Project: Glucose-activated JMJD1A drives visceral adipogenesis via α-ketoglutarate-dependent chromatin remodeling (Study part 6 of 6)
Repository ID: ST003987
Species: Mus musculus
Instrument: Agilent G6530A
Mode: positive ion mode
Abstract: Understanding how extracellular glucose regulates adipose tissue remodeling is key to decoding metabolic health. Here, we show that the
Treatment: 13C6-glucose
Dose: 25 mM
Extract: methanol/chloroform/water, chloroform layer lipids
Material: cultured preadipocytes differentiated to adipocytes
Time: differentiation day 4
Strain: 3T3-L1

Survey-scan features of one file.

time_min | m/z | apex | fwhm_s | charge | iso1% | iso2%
13.33 | 112.076 | 3.2e2 | 9 | - | - | -
13.33 | 401.287 | 2.9e2 | 12 | - | - | -
13.34 | 558.525 | 9.3e2 | 5 | - | - | -
13.34 | 557.522 | 9.1e2 | 5 | - | - | -
13.34 | 393.289 | 8.9e2 | 18 | - | - | -
13.34 | 560.531 | 7.8e2 | 5 | 1 | 58 | -
13.34 | 366.372 | 7.8e2 | 92 | - | - | -
13.34 | 252.190 | 7.8e2 | 15 | - | - | -
13.34 | 559.528 | 7.1e2 | 5 | - | - | -
13.34 | 562.538 | 5.7e2 | 5 | 1 | 55 | -
13.34 | 852.677 | 4.8e2 | 8 | - | - | -
13.34 | 506.528 | 4.3e2 | 7 | - | - | -
13.34 | 109.075 | 4.1e2 | 13 | - | - | -
13.34 | 564.545 | 4.0e2 | 7 | - | - | -
13.34 | 219.175 | 3.8e2 | 41 | - | - | -
13.34 | 248.164 | 3.7e2 | 19 | - | - | -
13.34 | 297.244 | 3.3e2 | 31 | - | - | -
13.34 | 287.229 | 3.0e2 | 7 | - | - | -
13.35 | 509.490 | 5.9e2 | 3 | 1 | 39 | -
13.35 | 788.619 | 5.8e2 | 19 | - | - | -
13.35 | 566.558 | 3.9e2 | 7 | - | - | -
13.35 | 625.600 | 3.9e2 | 7 | - | - | -
13.35 | 435.324 | 3.0e2 | 9 | - | - | -
13.37 | 130.160 | 1.0e3 | 30 | - | - | -
13.37 | 281.210 | 1.0e3 | 11 | - | - | -
13.37 | 342.298 | 1.0e3 | 4 | 1 | 23 | -
13.37 | 340.295 | 5.9e2 | 7 | - | - | -
13.37 | 733.564 | 4.3e2 | 21 | - | - | -
13.37 | 712.596 | 3.0e2 | 13 | - | - | -
13.38 | 770.610 | 3.9e2 | 8 | - | - | -
13.38 | 778.658 | 3.4e2 | 31 | - | - | -
13.38 | 341.300 | 3.3e2 | 9 | - | - | -
13.38 | 127.113 | 2.8e2 | 11 | - | - | -
13.39 | 868.676 | 1.0e3 | 9 | 1 | 54 | 23
13.39 | 366.372 | 9.9e2 | 29 | 1 | 32 | -
13.39 | 776.649 | 7.2e2 | 6 | 1 | 55 | -
13.39 | 142.121 | 6.4e2 | 35 | - | - | -
13.39 | 892.676 | 4.3e2 | 6 | - | - | -
13.39 | 520.443 | 3.6e2 | 7 | - | - | -
13.39 | 282.212 | 3.5e2 | 14 | - | - | -
13.39 | 355.283 | 3.3e2 | 7 | - | - | -
13.39 | 730.553 | 3.1e2 | 7 | 1 | 64 | -
13.40 | 281.212 | 1.0e3 | 15 | - | - | -
13.40 | 312.325 | 9.6e2 | 46 | - | - | -
13.40 | 311.258 | 9.3e2 | 6 | 1 | 20 | -
13.40 | 668.582 | 9.3e2 | 5 | - | - | -
13.40 | 684.201 | 6.8e2 | 6 | - | - | -
13.40 | 685.203 | 5.0e2 | 4 | - | - | -
13.40 | 686.201 | 4.4e2 | 3 | - | - | -
13.40 | 280.164 | 4.0e2 | 4 | - | - | -
13.40 | 127.081 | 4.0e2 | 25 | - | - | -
13.40 | 670.576 | 3.0e2 | 3 | - | - | -
13.40 | 698.594 | 2.9e2 | 19 | - | - | -
13.41 | 584.538 | 5.1e2 | 3 | 1 | 57 | -
13.41 | 282.280 | 3.3e2 | 9 | - | - | -
13.41 | 437.350 | 2.7e2 | 9 | - | - | -
13.41 | 974.747 | 2.7e2 | 5 | - | - | -
13.42 | 604.588 | 5.5e2 | 5 | - | - | -
13.42 | 700.556 | 4.8e2 | 10 | - | - | -
13.42 | 185.115 | 4.6e2 | 25 | - | - | -
13.42 | 113.025 | 3.6e2 | 6 | - | - | -
13.42 | 255.232 | 3.0e2 | 11 | - | - | -
13.42 | 202.143 | 2.7e2 | 14 | - | - | -
13.43 | 798.676 | 9.5e2 | 4 | 1 | 72 | -
13.43 | 535.503 | 7.8e2 | 4 | 1 | 40 | -
13.43 | 780.670 | 7.1e2 | 19 | - | - | -
13.43 | 570.541 | 5.4e2 | 5 | 1 | 47 | -
13.43 | 824.620 | 5.3e2 | 4 | 1 | 43 | -
13.43 | 199.171 | 4.9e2 | 7 | - | - | -
13.43 | 752.637 | 3.9e2 | 11 | - | - | -
13.43 | 579.586 | 3.4e2 | 3 | - | - | -
13.43 | 856.674 | 3.2e2 | 4 | 1 | 67 | -
13.43 | 831.679 | 3.0e2 | 5 | - | - | -
13.44 | 600.553 | 5.1e2 | 5 | 1 | 53 | -
13.44 | 685.591 | 4.4e2 | 6 | - | - | -
13.44 | 687.591 | 3.2e2 | 5 | - | - | -
13.44 | 311.312 | 3.2e2 | 23 | - | - | -
13.45 | 694.596 | 1.1e3 | 6 | 1 | 41 | -
13.45 | 428.380 | 1.0e3 | 28 | - | - | -
13.45 | 381.298 | 6.7e2 | 6 | - | - | -
13.45 | 708.578 | 5.8e2 | 5 | 1 | 55 | -
13.45 | 114.108 | 5.8e2 | 18 | - | - | -
13.45 | 684.586 | 5.0e2 | 5 | - | - | -
13.45 | 686.580 | 4.1e2 | 7 | - | - | -
13.45 | 673.480 | 3.0e2 | 5 | - | - | -
13.46 | 694.592 | 9.9e2 | 5 | 1 | 47 | -
13.46 | 669.598 | 9.8e2 | 5 | 1 | 39 | -
13.46 | 676.551 | 5.2e2 | 10 | - | - | -
13.46 | 710.588 | 4.9e2 | 3 | 1 | 46 | -
13.46 | 472.432 | 4.4e2 | 23 | - | - | -
13.46 | 672.603 | 4.1e2 | 8 | 1 | 66 | -
13.46 | 382.306 | 3.2e2 | 5 | - | - | -
13.48 | 619.557 | 4.3e2 | 6 | - | - | -
13.48 | 101.068 | 3.9e2 | 16 | - | - | -
13.48 | 804.675 | 3.5e2 | 17 | 1 | 51 | -
13.48 | 401.290 | 2.9e2 | 9 | - | - | -
13.48 | 697.591 | 2.8e2 | 7 | - | - | -
13.49 | 623.564 | 4.8e2 | 5 | - | - | -
13.49 | 109.100 | 3.7e2 | 13 | - | - | -
13.49 | 625.568 | 3.0e2 | 4 | - | - | -
13.50 | 841.711 | 8.9e2 | 7 | 1 | 63 | -
13.50 | 606.541 | 5.8e2 | 6 | - | - | -
13.50 | 155.069 | 5.6e2 | 28 | - | - | -
13.50 | 608.593 | 4.8e2 | 5 | - | - | -
13.50 | 781.672 | 4.0e2 | 27 | - | - | -
13.50 | 796.618 | 4.0e2 | 3 | - | - | -
13.50 | 424.261 | 3.3e2 | 7 | - | - | -
13.50 | 183.089 | 3.1e2 | 11 | - | - | -
13.50 | 282.219 | 3.1e2 | 5 | - | - | -
13.50 | 399.342 | 2.9e2 | 13 | - | - | -
13.50 | 605.549 | 2.8e2 | 4 | - | - | -
13.51 | 565.519 | 1.1e3 | 4 | 1 | 34 | 30
13.51 | 127.148 | 5.9e2 | 29 | - | - | -
13.51 | 637.625 | 3.1e2 | 4 | - | - | -
13.51 | 139.116 | 2.7e2 | 31 | - | - | -
13.52 | 590.585 | 4.7e2 | 5 | - | - | -
13.52 | 772.646 | 3.1e2 | 9 | - | - | -
13.52 | 493.423 | 3.0e2 | 15 | - | - | -
13.53 | 702.566 | 1.3e3 | 5 | 1 | 60 | -
13.53 | 688.580 | 4.6e2 | 6 | - | - | -
13.53 | 280.165 | 3.4e2 | 5 | - | - | -
13.53 | 876.675 | 3.1e2 | 6 | - | - | -
13.53 | 754.652 | 2.7e2 | 12 | - | - | -
13.54 | 281.210 | 1.0e3 | 14 | - | - | -
13.54 | 596.601 | 5.0e2 | 7 | - | - | -
13.54 | 448.286 | 3.7e2 | 35 | - | - | -
13.54 | 696.584 | 3.6e2 | 3 | - | - | -
13.54 | 787.638 | 3.2e2 | 5 | - | - | -
13.54 | 744.591 | 3.0e2 | 4 | - | - | -
13.54 | 203.123 | 2.9e2 | 12 | - | - | -
13.55 | 591.535 | 3.8e2 | 5 | - | - | -
13.55 | 520.447 | 3.0e2 | 5 | - | - | -
13.55 | 765.657 | 2.9e2 | 11 | - | - | -
13.56 | 535.471 | 1.0e3 | 29 | 1 | 52 | -
13.56 | 852.687 | 6.6e2 | 5 | 1 | 54 | 56
13.58 | 852.678 | 6.3e2 | 5 | 1 | 57 | -
13.58 | 531.478 | 5.8e2 | 3 | - | - | -
13.58 | 800.698 | 4.8e2 | 4 | 1 | 59 | -
13.58 | 167.071 | 3.9e2 | 5 | - | - | -
13.58 | 149.065 | 3.8e2 | 9 | - | - | -
13.59 | 632.630 | 6.5e2 | 3 | - | - | -
13.59 | 714.568 | 5.1e2 | 4 | 1 | 69 | -
13.59 | 1372.922 | 3.9e2 | 8 | - | - | -
13.59 | 155.104 | 3.3e2 | 6 | - | - | -
13.59 | 761.593 | 2.9e2 | 9 | - | - | -
13.59 | 149.061 | 2.8e2 | 10 | - | - | -
13.60 | 634.611 | 1.1e3 | 8 | - | - | -
13.60 | 807.687 | 4.0e2 | 6 | - | - | -
13.60 | 248.164 | 3.7e2 | 18 | - | - | -
13.60 | 854.698 | 3.3e2 | 11 | 1 | 55 | -
13.60 | 107.051 | 3.0e2 | 3 | - | - | -
13.60 | 280.161 | 2.9e2 | 6 | - | - | -
13.61 | 693.577 | 1.2e3 | 5 | - | - | -
13.61 | 694.589 | 1.2e3 | 5 | 1 | 51 | 36
13.61 | 822.679 | 1.2e3 | 8 | 1 | 55 | -
13.61 | 802.638 | 9.1e2 | 6 | - | - | -
13.61 | 728.587 | 8.0e2 | 7 | - | - | -
13.61 | 369.351 | 3.5e2 | 13 | - | - | -
13.61 | 618.598 | 2.8e2 | 7 | - | - | -
13.62 | 252.187 | 7.5e2 | 12 | - | - | -
13.62 | 1371.919 | 5.3e2 | 6 | - | - | -
13.62 | 878.701 | 3.5e2 | 5 | - | - | -
13.63 | 810.642 | 8.6e2 | 6 | - | - | -
13.63 | 580.598 | 5.3e2 | 4 | - | - | -
13.63 | 768.662 | 3.2e2 | 11 | - | - | -
13.63 | 772.630 | 3.1e2 | 7 | - | - | -
13.64 | 635.582 | 1.1e3 | 4 | 1 | 64 | -
13.64 | 519.439 | 1.0e3 | 19 | 1 | 35 | -
13.64 | 829.707 | 7.1e2 | 6 | - | - | -
13.64 | 638.579 | 5.3e2 | 5 | - | - | -
13.64 | 626.538 | 4.8e2 | 10 | - | - | -
13.64 | 188.126 | 4.3e2 | 9 | - | - | -
13.64 | 597.486 | 3.6e2 | 7 | - | - | -
13.64 | 690.569 | 3.6e2 | 6 | - | - | -
13.64 | 626.621 | 3.3e2 | 3 | - | - | -
13.64 | 355.288 | 3.2e2 | 5 | - | - | -
13.64 | 253.211 | 2.8e2 | 20 | - | - | -
13.64 | 1359.919 | 2.8e2 | 7 | 1 | 58 | -
13.64 | 420.232 | 2.8e2 | 27 | - | - | -
13.65 | 313.273 | 1.1e3 | 7 | - | - | -
13.65 | 581.547 | 8.3e2 | 5 | 1 | 57 | -
13.65 | 830.707 | 6.4e2 | 3 | - | - | -
13.65 | 188.131 | 4.4e2 | 67 | - | - | -
13.65 | 774.663 | 3.7e2 | 9 | - | - | -
13.65 | 329.163 | 3.6e2 | 7 | - | - | -
13.65 | 495.434 | 3.3e2 | 7 | - | - | -
13.65 | 692.661 | 3.3e2 | 4 | - | - | -
13.65 | 754.645 | 3.1e2 | 6 | - | - | -
13.65 | 1348.932 | 3.0e2 | 3 | - | - | -
13.65 | 584.549 | 2.8e2 | 7 | - | - | -
13.66 | 782.685 | 7.6e2 | 14 | 1 | 55 | -
13.66 | 341.302 | 6.9e2 | 7 | - | - | -
13.66 | 339.289 | 6.4e2 | 7 | - | - | -
13.66 | 644.593 | 4.3e2 | 3 | - | - | -
13.66 | 834.714 | 4.1e2 | 5 | - | - | -
13.66 | 894.694 | 3.8e2 | 6 | - | - | -
13.66 | 564.537 | 3.6e2 | 5 | - | - | -
13.66 | 185.115 | 3.5e2 | 25 | - | - | -
13.66 | 828.678 | 3.5e2 | 6 | - | - | -
13.66 | 807.695 | 3.2e2 | 13 | - | - | -
13.67 | 537.521 | 1.1e3 | 9 | - | - | -
13.67 | 791.674 | 3.8e2 | 14 | - | - | -
13.67 | 895.691 | 3.7e2 | 4 | - | - | -
13.67 | 746.602 | 3.6e2 | 5 | - | - | -
13.67 | 183.088 | 3.4e2 | 17 | - | - | -
13.67 | 805.684 | 3.2e2 | 6 | - | - | -
13.67 | 109.101 | 3.1e2 | 19 | - | - | -
13.67 | 127.116 | 2.9e2 | 4 | - | - | -
13.67 | 155.110 | 2.7e2 | 9 | - | - | -
13.69 | 116.109 | 6.2e2 | 4 | - | - | -
13.69 | 716.590 | 5.5e2 | 5 | - | - | -
13.69 | 282.276 | 3.2e2 | 15 | - | - | -
13.69 | 800.676 | 2.8e2 | 5 | - | - | -
13.70 | 381.300 | 7.6e2 | 4 | 1 | 27 | -
13.70 | 534.559 | 7.5e2 | 7 | - | - | -
13.70 | 466.498 | 7.3e2 | 4 | - | - | -
13.70 | 712.607 | 4.9e2 | 8 | 1 | 62 | -
13.70 | 773.662 | 4.5e2 | 11 | - | - | -
13.71 | 400.284 | 8.4e2 | 11 | - | - | -
13.71 | 383.313 | 5.6e2 | 5 | 1 | 33 | -
13.71 | 804.678 | 5.0e2 | 10 | - | - | -
13.71 | 675.631 | 4.0e2 | 3 | - | - | -
13.71 | 529.461 | 3.6e2 | 3 | - | - | -
13.71 | 241.170 | 3.5e2 | 4 | - | - | -
13.71 | 833.703 | 3.1e2 | 20 | - | - | -
13.71 | 759.224 | 3.0e2 | 5 | - | - | -
13.72 | 852.649 | 6.9e2 | 5 | 1 | 59 | -
13.72 | 606.550 | 3.4e2 | 7 | 1 | 58 | -
13.72 | 736.628 | 3.4e2 | 6 | - | - | -
13.72 | 792.682 | 3.2e2 | 6 | - | - | -
13.72 | 566.592 | 3.2e2 | 4 | - | - | -
13.72 | 567.603 | 2.7e2 | 4 | - | - | -
13.73 | 563.518 | 5.5e2 | 5 | - | - | -
13.73 | 674.627 | 4.9e2 | 5 | - | - | -
13.73 | 393.286 | 4.2e2 | 6 | - | - | -
13.74 | 728.579 | 1.0e3 | 5 | 1 | 55 | -
13.74 | 806.686 | 5.8e2 | 17 | - | - | -
13.74 | 858.696 | 4.5e2 | 8 | 1 | 65 | -
13.74 | 799.679 | 4.3e2 | 13 | - | - | -
13.74 | 607.616 | 4.2e2 | 3 | - | - | -
13.74 | 598.567 | 4.0e2 | 4 | - | - | -
13.74 | 537.473 | 2.8e2 | 5 | - | - | -
13.75 | 830.696 | 9.1e2 | 9 | 1 | 60 | 65
13.75 | 695.612 | 8.8e2 | 5 | - | - | -
13.75 | 787.659 | 4.2e2 | 8 | - | - | -
13.75 | 652.639 | 4.0e2 | 3 | 1 | 38 | -
13.75 | 738.618 | 3.2e2 | 7 | 1 | 68 | -
13.75 | 533.453 | 3.0e2 | 4 | 1 | 43 | -
13.75 | 401.290 | 2.8e2 | 23 | - | - | -
13.75 | 139.118 | 2.8e2 | 9 | - | - | -
13.76 | 693.613 | 1.0e3 | 5 | - | - | -
13.76 | 722.625 | 6.9e2 | 5 | 1 | 49 | -
13.76 | 786.636 | 6.5e2 | 6 | - | - | -
13.76 | 1399.954 | 6.3e2 | 7 | 1 | 96 | -
13.76 | 711.609 | 4.2e2 | 9 | - | - | -
13.76 | 237.183 | 4.1e2 | 14 | - | - | -
13.77 | 813.683 | 4.9e2 | 11 | - | - | -
13.77 | 495.442 | 3.1e2 | 8 | - | - | -
13.77 | 226.198 | 2.9e2 | 15 | - | - | -
13.79 | 704.583 | 1.2e3 | 5 | 1 | 46 | -
13.79 | 563.502 | 7.7e2 | 29 | 1 | 31 | -
13.79 | 796.695 | 5.3e2 | 15 | - | - | -
13.79 | 754.603 | 4.8e2 | 6 | - | - | -
13.79 | 856.712 | 4.6e2 | 8 | 1 | 59 | -
13.79 | 783.680 | 4.2e2 | 9 | 1 | 74 | -
13.79 | 362.340 | 3.6e2 | 12 | - | - | -
13.79 | 101.067 | 2.9e2 | 9 | - | - | -
13.79 | 742.607 | 2.8e2 | 5 | - | - | -
13.79 | 849.728 | 2.7e2 | 7 | - | - | -
13.80 | 647.582 | 1.1e3 | 4 | - | - | -
13.80 | 636.627 | 1.1e3 | 5 | 1 | 58 | 21
13.80 | 312.324 | 7.6e2 | 62 | - | - | -
13.80 | 843.729 | 5.8e2 | 7 | 1 | 63 | -
13.80 | 219.175 | 3.7e2 | 38 | - | - | -
13.80 | 626.530 | 3.7e2 | 15 | - | - | -
13.80 | 755.597 | 3.2e2 | 7 | - | - | -
13.80 | 738.626 | 2.9e2 | 7 | 1 | 75 | -
13.81 | 599.501 | 1.0e3 | 9 | 1 | 56 | -
13.81 | 846.707 | 6.8e2 | 9 | 1 | 67 | -
13.81 | 800.681 | 4.6e2 | 7 | - | - | -
13.81 | 797.688 | 4.6e2 | 17 | 1 | 47 | -
13.82 | 834.719 | 9.3e2 | 17 | 1 | 64 | -
13.82 | 122.096 | 5.7e2 | 23 | - | - | -
13.82 | 793.688 | 5.1e2 | 10 | - | - | -
13.82 | 524.466 | 4.9e2 | 7 | 1 | 40 | -
13.82 | 365.360 | 4.8e2 | 52 | - | - | -
13.83 | 710.613 | 6.6e2 | 6 | - | - | -
13.83 | 775.677 | 5.5e2 | 13 | 1 | 70 | -
13.83 | 612.550 | 3.4e2 | 9 | - | - | -
13.84 | 679.619 | 1.2e3 | 5 | - | - | -
13.84 | 480.545 | 7.3e2 | 7 | 1 | 32 | -
13.84 | 436.342 | 6.5e2 | 13 | - | - | -
13.84 | 820.710 | 6.4e2 | 18 | - | - | -
13.84 | 825.720 | 3.5e2 | 11 | - | - | -
13.85 | 1401.973 | 1.3e3 | 7 | 1 | 84 | 36
13.85 | 840.739 | 4.0e2 | 13 | 1 | 64 | 45
13.85 | 638.576 | 3.9e2 | 5 | - | - | -
13.86 | 802.695 | 9.6e2 | 7 | - | - | -
13.86 | 819.705 | 5.5e2 | 11 | - | - | -
13.86 | 537.482 | 4.3e2 | 13 | - | - | -
13.86 | 784.696 | 4.1e2 | 5 | - | - | -
13.86 | 594.625 | 4.0e2 | 3 | - | - | -
13.86 | 115.076 | 3.1e2 | 8 | - | - | -
13.86 | 805.703 | 3.0e2 | 13 | - | - | -
13.86 | 898.721 | 2.7e2 | 6 | - | - | -
13.87 | 801.693 | 1.1e3 | 10 | - | - | -
13.87 | 111.090 | 6.2e2 | 22 | - | - | -
13.87 | 624.635 | 3.7e2 | 5 | - | - | -
13.87 | 742.600 | 3.4e2 | 4 | - | - | -
13.87 | 595.629 | 2.8e2 | 5 | - | - | -
13.88 | 448.448 | 3.7e2 | 3 | - | - | -
13.88 | 705.629 | 3.4e2 | 6 | - | - | -
13.88 | 831.673 | 3.3e2 | 4 | - | - | -
13.88 | 804.695 | 3.1e2 | 12 | - | - | -
13.88 | 202.145 | 3.0e2 | 21 | - | - | -
13.88 | 756.621 | 2.9e2 | 9 | - | - | -
13.90 | 823.722 | 4.8e2 | 9 | - | - | -
13.90 | 756.605 | 4.2e2 | 4 | 1 | 55 | -
13.90 | 183.086 | 3.6e2 | 7 | - | - | -
13.90 | 718.599 | 3.4e2 | 11 | - | - | -
13.90 | 241.213 | 3.0e2 | 8 | - | - | -
13.91 | 701.621 | 6.6e2 | 7 | 1 | 67 | 73
13.91 | 860.730 | 5.9e2 | 9 | 1 | 83 | -
13.91 | 850.744 | 5.0e2 | 5 | - | - | -
13.91 | 175.160 | 2.7e2 | 21 | - | - | -
13.92 | 722.621 | 6.0e2 | 9 | - | - | -
13.92 | 827.717 | 4.4e2 | 17 | - | - | -
13.92 | 796.710 | 3.8e2 | 4 | - | - | -
13.92 | 1427.984 | 3.4e2 | 9 | 1 | 100 | -
13.92 | 564.506 | 3.2e2 | 22 | - | - | -
13.92 | 130.086 | 3.0e2 | 6 | - | - | -
13.93 | 839.740 | 5.6e2 | 14 | - | - | -
13.93 | 813.709 | 4.0e2 | 16 | 1 | 61 | -
13.93 | 261.145 | 3.2e2 | 5 | - | - | -
13.93 | 565.541 | 2.9e2 | 5 | - | - | -
13.94 | 661.593 | 1.1e3 | 7 | - | - | -
13.94 | 130.158 | 8.9e2 | 9 | - | - | -
13.94 | 822.729 | 6.6e2 | 18 | - | - | -
13.94 | 355.321 | 3.6e2 | 7 | - | - | -
13.94 | 237.181 | 3.5e2 | 6 | - | - | -
13.94 | 280.160 | 3.3e2 | 7 | - | - | -
13.94 | 638.651 | 3.3e2 | 5 | - | - | -
13.94 | 448.287 | 3.2e2 | 24 | - | - | -
13.94 | 177.114 | 3.0e2 | 7 | - | - | -
13.94 | 554.500 | 2.8e2 | 12 | - | - | -
13.95 | 665.609 | 9.4e2 | 6 | 1 | 59 | -
13.95 | 667.618 | 7.8e2 | 3 | - | - | -
13.95 | 589.517 | 7.4e2 | 21 | 1 | 53 | 31
13.95 | 824.729 | 7.1e2 | 17 | 1 | 53 | -
13.95 | 383.315 | 5.0e2 | 5 | - | - | -
13.95 | 672.623 | 3.6e2 | 4 | - | - | -
13.95 | 789.688 | 2.9e2 | 6 | 1 | 71 | -
13.96 | 627.537 | 4.6e2 | 22 | - | - | -
13.96 | 188.127 | 4.1e2 | 10 | - | - | -
13.96 | 733.610 | 3.6e2 | 13 | - | - | -
13.96 | 942.803 | 3.2e2 | 4 | - | - | -
13.96 | 828.714 | 3.2e2 | 13 | - | - | -
13.97 | 720.615 | 1.2e3 | 9 | 1 | 58 | -
13.97 | 628.542 | 3.6e2 | 21 | - | - | -
13.97 | 816.705 | 3.6e2 | 17 | - | - | -
13.97 | 282.277 | 3.0e2 | 4 | - | - | -
13.98 | 239.150 | 3.3e2 | 27 | - | - | -
13.98 | 205.145 | 3.2e2 | 13 | - | - | -
13.98 | 580.536 | 3.1e2 | 4 | - | - | -
14.00 | 732.612 | 6.6e2 | 9 | - | - | -
14.00 | 850.757 | 5.8e2 | 25 | 1 | 77 | -
14.00 | 833.721 | 3.0e2 | 12 | - | - | -
14.00 | 129.055 | 2.9e2 | 48 | - | - | -
14.01 | 738.630 | 5.8e2 | 7 | - | - | -
14.01 | 437.351 | 3.8e2 | 5 | - | - | -
14.01 | 849.747 | 3.5e2 | 6 | - | - | -
14.01 | 409.330 | 3.5e2 | 5 | - | - | -
14.01 | 331.216 | 2.8e2 | 4 | - | - | -
14.02 | 252.189 | 9.0e2 | 33 | - | - | -
14.02 | 725.642 | 5.2e2 | 4 | - | - | -
14.02 | 133.087 | 3.4e2 | 35 | - | - | -
14.02 | 826.733 | 2.8e2 | 22 | - | - | -
14.02 | 444.410 | 2.8e2 | 7 | - | - | -
14.03 | 715.634 | 1.2e3 | 6 | 1 | 53 | 69
14.03 | 523.470 | 9.2e2 | 23 | 1 | 44 | -
14.03 | 252.186 | 7.2e2 | 7 | - | - | -
14.03 | 967.817 | 5.6e2 | 6 | 1 | 63 | -
14.03 | 719.646 | 5.1e2 | 6 | - | - | -
14.03 | 756.612 | 3.6e2 | 6 | 1 | 57 | -
14.03 | 125.071 | 3.3e2 | 11 | - | - | -
14.03 | 750.657 | 3.3e2 | 6 | - | - | -
14.03 | 101.067 | 3.0e2 | 9 | - | - | -
14.04 | 732.600 | 6.2e2 | 11 | - | - | -
14.04 | 635.648 | 5.6e2 | 5 | - | - | -
14.04 | 739.632 | 3.0e2 | 7 | - | - | -
14.04 | 858.721 | 2.9e2 | 16 | - | - | -
14.04 | 764.658 | 2.8e2 | 9 | - | - | -
14.05 | 341.304 | 3.4e2 | 5 | - | - | -
14.05 | 401.287 | 3.2e2 | 8 | - | - | -
14.05 | 249.202 | 3.1e2 | 11 | - | - | -
14.05 | 313.329 | 2.7e2 | 24 | - | - | -
14.06 | 107.071 | 3.2e2 | 14 | - | - | -
14.07 | 821.722 | 8.2e2 | 13 | - | - | -
14.07 | 538.555 | 5.6e2 | 3 | - | - | -
14.07 | 847.737 | 5.4e2 | 10 | - | - | -
